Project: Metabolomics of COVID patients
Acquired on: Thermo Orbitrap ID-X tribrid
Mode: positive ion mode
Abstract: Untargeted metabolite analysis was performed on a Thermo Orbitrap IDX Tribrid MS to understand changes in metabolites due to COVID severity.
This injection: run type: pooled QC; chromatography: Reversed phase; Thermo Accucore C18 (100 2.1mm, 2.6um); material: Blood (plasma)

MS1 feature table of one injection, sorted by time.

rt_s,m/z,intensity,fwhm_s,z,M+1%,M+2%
92,235.085,3.8e5,10,-,-,-
92,250.038,2.1e5,10,-,-,-
92,213.135,1.9e5,4,-,-,-
93,182.937,2.0e5,11,-,-,-
93,112.051,6.4e5,5,-,-,-
93,166.086,4.5e5,7,-,-,-
93,160.097,1.9e5,6,-,-,-
94,107.049,5.6e5,43,-,-,-
94,235.098,4.5e5,21,-,-,-
94,161.044,1.7e5,35,-,-,-
94,247.140,1.6e5,5,-,-,-
94,180.033,5.7e5,5,-,-,-
94,190.107,3.8e5,8,-,-,-
95,148.097,1.8e6,6,1,8,-
95,188.103,2.2e5,10,-,-,-
95,158.118,1.7e6,6,1,8,-
95,102.055,1.0e6,6,-,-,-
95,102.970,3.9e5,16,-,-,-
95,88.076,3.7e5,35,-,-,-
95,293.080,1.7e5,8,-,-,-
96,201.160,4.8e5,5,1,9,-
97,292.139,7.8e5,5,1,16,-
97,131.086,2.3e5,18,-,-,-
97,286.140,2.1e5,5,-,-,-
97,130.965,4.0e5,22,-,-,-
97,129.052,2.4e5,6,-,-,-
97,143.082,2.0e5,25,-,-,-
97,191.023,1.9e5,6,-,-,-
97,120.943,1.7e5,21,-,-,-
98,168.102,1.2e6,3,1,10,4
98,312.111,9.0e5,6,1,11,6
98,152.032,6.6e5,10,-,-,-
98,159.076,4.4e5,25,-,-,-
98,74.097,4.3e5,14,-,-,-
98,231.098,1.9e5,7,-,-,-
98,186.112,1.5e5,6,-,-,-
99,273.108,1.4e6,4,1,14,-
99,293.110,4.1e5,25,-,-,-
99,131.082,3.5e5,22,-,-,-
99,232.013,2.8e5,11,-,-,-
